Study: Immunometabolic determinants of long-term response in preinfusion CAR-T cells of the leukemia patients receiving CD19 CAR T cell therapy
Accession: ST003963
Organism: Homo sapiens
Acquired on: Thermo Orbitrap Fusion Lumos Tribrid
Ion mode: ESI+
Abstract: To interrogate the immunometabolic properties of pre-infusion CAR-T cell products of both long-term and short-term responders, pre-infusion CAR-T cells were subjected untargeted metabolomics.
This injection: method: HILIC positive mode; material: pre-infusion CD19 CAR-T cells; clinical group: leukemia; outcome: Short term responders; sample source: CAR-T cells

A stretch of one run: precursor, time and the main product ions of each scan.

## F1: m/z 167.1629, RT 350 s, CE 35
strong (>30%): 121.0841
medium (5-30%): 167.1630 104.0575 121.1575
weak (<5%): 94.0732

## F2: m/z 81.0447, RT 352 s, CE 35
strong (>30%): 54.0338 81.0445 73.0289 79.0542

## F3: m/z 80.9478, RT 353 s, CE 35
strong (>30%): 54.0338 53.0386 79.0543 64.0427 57.9420

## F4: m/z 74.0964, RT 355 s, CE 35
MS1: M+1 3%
strong (>30%): 74.0965
weak (<5%): 56.0495

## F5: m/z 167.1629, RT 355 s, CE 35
strong (>30%): 121.0843
medium (5-30%): 104.0576 167.1633
weak (<5%): 121.1576

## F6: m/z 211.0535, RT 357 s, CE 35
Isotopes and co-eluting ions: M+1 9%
strong (>30%): 211.0539
medium (5-30%): 134.9725 193.1335 119.9573
weak (<5%): 151.1230 135.9564 65.9561 105.0701 188.7981 153.9672 141.8464 145.9666 123.0504 73.0938

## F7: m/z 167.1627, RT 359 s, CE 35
strong (>30%): 121.0843
medium (5-30%): 104.0577

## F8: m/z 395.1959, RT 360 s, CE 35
strong (>30%): 178.2820 211.0536
medium (5-30%): 66.4476 123.6953 100.2324 63.3295 140.1313 151.1013 65.6698

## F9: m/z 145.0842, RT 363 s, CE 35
strong (>30%): 104.0577
medium (5-30%): 96.0525 95.0492

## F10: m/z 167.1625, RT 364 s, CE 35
strong (>30%): 121.0841
medium (5-30%): 104.0575

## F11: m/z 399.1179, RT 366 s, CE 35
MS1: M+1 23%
strong (>30%): 211.0538
medium (5-30%): 205.9519
weak (<5%): 358.0320

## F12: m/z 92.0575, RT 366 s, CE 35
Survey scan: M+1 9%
strong (>30%): 92.0574
medium (5-30%): 66.0418 65.0385
weak (<5%): 71.0137 56.0682

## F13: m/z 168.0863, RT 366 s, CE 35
strong (>30%): 122.0876
medium (5-30%): 105.0610 121.0843
weak (<5%): 104.0576

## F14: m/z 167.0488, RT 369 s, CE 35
strong (>30%): 121.0842
medium (5-30%): 104.0576 121.1576

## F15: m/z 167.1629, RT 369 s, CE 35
strong (>30%): 121.0843
medium (5-30%): 104.0576 167.1633 121.1577

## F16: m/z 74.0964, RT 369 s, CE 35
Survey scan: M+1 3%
strong (>30%): 74.0963
weak (<5%): 56.0494

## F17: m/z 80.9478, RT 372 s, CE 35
strong (>30%): 54.0339 79.0542 53.0386 62.0887 80.9478 70.0043

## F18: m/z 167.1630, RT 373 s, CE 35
strong (>30%): 121.0842
medium (5-30%): 167.1633 104.0576 121.1576

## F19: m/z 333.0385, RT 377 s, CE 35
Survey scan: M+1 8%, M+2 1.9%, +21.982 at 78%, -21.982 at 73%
strong (>30%): 189.0052
medium (5-30%): 228.9979 333.0393

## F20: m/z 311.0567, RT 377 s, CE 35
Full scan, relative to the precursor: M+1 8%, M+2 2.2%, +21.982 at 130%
strong (>30%): 189.0051

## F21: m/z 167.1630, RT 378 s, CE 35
strong (>30%): 121.0842
medium (5-30%): 104.0576 62.9817 167.1632

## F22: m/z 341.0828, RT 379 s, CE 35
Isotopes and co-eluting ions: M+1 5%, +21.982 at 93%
strong (>30%): 189.0052 219.0315

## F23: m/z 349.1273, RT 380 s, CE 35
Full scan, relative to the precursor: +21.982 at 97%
strong (>30%): 197.0495

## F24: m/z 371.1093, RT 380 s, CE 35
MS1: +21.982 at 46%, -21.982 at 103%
strong (>30%): 219.0316

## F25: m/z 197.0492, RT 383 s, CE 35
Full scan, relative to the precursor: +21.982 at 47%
strong (>30%): 197.0495
medium (5-30%): 179.0393 137.1072
weak (<5%): 62.9818 134.0456 179.1182 132.9580 180.1503 95.0602

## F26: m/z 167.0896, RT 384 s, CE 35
strong (>30%): 121.0842
medium (5-30%): 104.0576

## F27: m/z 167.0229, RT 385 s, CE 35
strong (>30%): 121.0843
medium (5-30%): 104.0576
weak (<5%): 126.0220

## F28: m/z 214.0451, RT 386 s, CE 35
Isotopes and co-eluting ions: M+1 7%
strong (>30%): 214.0454 62.9817
medium (5-30%): 196.0345 196.0791 157.1887

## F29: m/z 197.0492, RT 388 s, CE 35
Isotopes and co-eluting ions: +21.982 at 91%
strong (>30%): 197.0495
medium (5-30%): 179.1181 132.9584 137.1073 155.9745 105.1135 67.0543 55.9692 130.1530 132.0522

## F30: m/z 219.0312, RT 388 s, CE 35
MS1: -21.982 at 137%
strong (>30%): 219.0317
medium (5-30%): 83.9201 88.0222 81.8981

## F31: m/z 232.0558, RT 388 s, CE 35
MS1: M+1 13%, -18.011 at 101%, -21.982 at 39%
strong (>30%): 214.0452 62.9816
medium (5-30%): 136.0392 76.0696

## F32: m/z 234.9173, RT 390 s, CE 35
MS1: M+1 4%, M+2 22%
strong (>30%): 136.9402

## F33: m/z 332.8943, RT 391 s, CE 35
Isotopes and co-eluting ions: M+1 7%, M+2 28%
strong (>30%): 136.9402
medium (5-30%): 234.9177

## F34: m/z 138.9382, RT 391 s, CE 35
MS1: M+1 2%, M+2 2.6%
strong (>30%): 121.0400 123.0919 94.9297 56.9648 97.0761 124.0997 83.0601 97.0649 64.0759 93.0699 60.0849 99.1137 108.0315

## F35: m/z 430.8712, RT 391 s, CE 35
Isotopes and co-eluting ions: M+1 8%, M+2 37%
strong (>30%): 136.9402 234.9177

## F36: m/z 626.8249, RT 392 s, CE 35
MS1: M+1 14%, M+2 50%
strong (>30%): 136.9402 234.9176 332.8947

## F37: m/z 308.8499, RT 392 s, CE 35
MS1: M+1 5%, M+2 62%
strong (>30%): 112.8956
medium (5-30%): 136.9402

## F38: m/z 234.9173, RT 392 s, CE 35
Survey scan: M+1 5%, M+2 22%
strong (>30%): 137.9435 136.9402
medium (5-30%): 149.6319
weak (<5%): 149.6091 81.1942

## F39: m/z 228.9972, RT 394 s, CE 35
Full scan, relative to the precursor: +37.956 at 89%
strong (>30%): 187.9775 154.8678 228.9980 174.9911

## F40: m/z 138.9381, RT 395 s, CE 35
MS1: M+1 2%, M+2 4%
strong (>30%): 83.0604 121.0396 94.9295 97.0649 124.0992 56.9648 123.0914 113.0342

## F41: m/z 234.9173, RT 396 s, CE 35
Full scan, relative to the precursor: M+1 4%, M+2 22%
strong (>30%): 136.9403

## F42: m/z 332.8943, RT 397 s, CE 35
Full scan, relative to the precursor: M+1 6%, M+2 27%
strong (>30%): 136.9403
medium (5-30%): 234.9178

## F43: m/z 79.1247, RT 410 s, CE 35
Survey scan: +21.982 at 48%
strong (>30%): 79.1246 61.0918 61.0823
medium (5-30%): 62.0886 62.0981 59.0683 60.0746
weak (<5%): 60.0855

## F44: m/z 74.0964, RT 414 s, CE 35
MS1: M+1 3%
strong (>30%): 74.0963
weak (<5%): 56.0494

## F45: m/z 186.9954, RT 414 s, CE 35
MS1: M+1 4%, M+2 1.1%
strong (>30%): 104.9922

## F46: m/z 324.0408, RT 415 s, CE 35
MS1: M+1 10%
strong (>30%): 160.0347

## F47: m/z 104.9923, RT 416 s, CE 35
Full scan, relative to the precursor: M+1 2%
strong (>30%): 64.0157 104.9923
medium (5-30%): 58.0649 52.0804

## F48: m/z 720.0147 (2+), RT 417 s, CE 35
strong (>30%): 268.9993 186.9959 433.0060 515.0092
medium (5-30%): 351.0026 597.0125
weak (<5%): 270.0023 679.0157

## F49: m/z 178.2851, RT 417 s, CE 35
strong (>30%): 136.0619 93.0573
medium (5-30%): 130.1005

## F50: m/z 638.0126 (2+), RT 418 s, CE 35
strong (>30%): 268.9990 186.9957 433.0051
medium (5-30%): 515.0082 351.0020
weak (<5%): 270.0022 597.0110

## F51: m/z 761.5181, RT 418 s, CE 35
strong (>30%): 268.9991 186.9958 433.0055 104.9924
medium (5-30%): 515.0085 351.0022 270.0022 434.0089

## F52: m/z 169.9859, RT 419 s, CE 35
strong (>30%): 169.9860
medium (5-30%): 56.9073 81.0418 155.0331 62.0696 104.1407 101.1342

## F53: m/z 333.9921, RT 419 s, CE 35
strong (>30%): 169.9860 170.1005
medium (5-30%): 251.9895

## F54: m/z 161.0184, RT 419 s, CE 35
strong (>30%): 116.0706 72.0443 116.9043 90.9513 79.0545 147.0613

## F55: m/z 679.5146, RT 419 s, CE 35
strong (>30%): 268.9990 186.9957 104.9924 433.0053
medium (5-30%): 351.0021 515.0084 270.0023
weak (<5%): 434.0087

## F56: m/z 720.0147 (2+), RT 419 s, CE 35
strong (>30%): 268.9993 186.9958 433.0058 515.0090
medium (5-30%): 351.0024 597.0122 270.0022
weak (<5%): 679.0154 228.9843

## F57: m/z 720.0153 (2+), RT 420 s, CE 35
strong (>30%): 268.9992 186.9958
medium (5-30%): 433.0056 515.0089 270.0024 228.9841 516.0123 434.0090 392.9907 187.9993 351.0023 474.9937 597.0119

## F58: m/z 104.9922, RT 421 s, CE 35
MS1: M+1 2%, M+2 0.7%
strong (>30%): 64.0157 50.7116 104.9923
medium (5-30%): 80.6272 52.8907 89.3135 78.3666 100.8439 55.9242

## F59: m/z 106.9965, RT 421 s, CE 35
strong (>30%): 66.0989 60.9917 84.9896

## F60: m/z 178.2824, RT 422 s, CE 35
strong (>30%): 136.0619
medium (5-30%): 142.0920

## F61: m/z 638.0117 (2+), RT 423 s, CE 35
strong (>30%): 268.9987 186.9956 433.0049
medium (5-30%): 515.0081 351.0017 270.0021

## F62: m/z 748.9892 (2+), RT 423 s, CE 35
strong (>30%): 268.9987 186.9955
medium (5-30%): 448.9434 922.9512 594.9391 530.9468 840.9481 266.9264 676.9420 1004.9542 758.9453 366.9402 512.9357 284.9370 348.9295 433.0052 244.9442 430.9326

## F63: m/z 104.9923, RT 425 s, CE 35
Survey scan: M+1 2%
strong (>30%): 64.0157 104.9923
medium (5-30%): 87.1091 95.7319 93.7933 50.7118 58.6382

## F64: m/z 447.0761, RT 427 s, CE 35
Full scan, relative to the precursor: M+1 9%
strong (>30%): 283.0703

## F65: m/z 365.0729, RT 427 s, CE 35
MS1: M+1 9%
strong (>30%): 283.0705

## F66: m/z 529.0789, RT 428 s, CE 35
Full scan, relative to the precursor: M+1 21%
strong (>30%): 283.0703
medium (5-30%): 365.0733 447.0767

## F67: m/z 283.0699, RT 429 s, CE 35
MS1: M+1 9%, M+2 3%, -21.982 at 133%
strong (>30%): 283.0704
weak (<5%): 152.9594 118.9717 239.0438 217.0923

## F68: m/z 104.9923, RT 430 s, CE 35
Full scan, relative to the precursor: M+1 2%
strong (>30%): 64.0157 58.0651 104.9924
medium (5-30%): 95.0490

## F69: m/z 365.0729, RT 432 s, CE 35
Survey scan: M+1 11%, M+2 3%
strong (>30%): 283.0703

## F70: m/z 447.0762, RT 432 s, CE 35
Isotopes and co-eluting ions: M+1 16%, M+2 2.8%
strong (>30%): 283.0704

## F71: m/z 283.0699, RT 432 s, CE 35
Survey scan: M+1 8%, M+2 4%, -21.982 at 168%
strong (>30%): 120.9874 120.9664 178.2850
medium (5-30%): 88.4231 108.2663 179.7717 233.5169 130.6292 235.3189 135.0031 82.7861

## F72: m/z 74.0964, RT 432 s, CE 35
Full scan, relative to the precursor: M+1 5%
strong (>30%): 74.0965
weak (<5%): 50.7120

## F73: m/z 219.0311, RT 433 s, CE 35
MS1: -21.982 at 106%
strong (>30%): 219.0316
weak (<5%): 97.8541 80.0809

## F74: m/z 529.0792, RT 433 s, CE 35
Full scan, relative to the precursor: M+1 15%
strong (>30%): 283.0703
medium (5-30%): 365.0734 447.0767
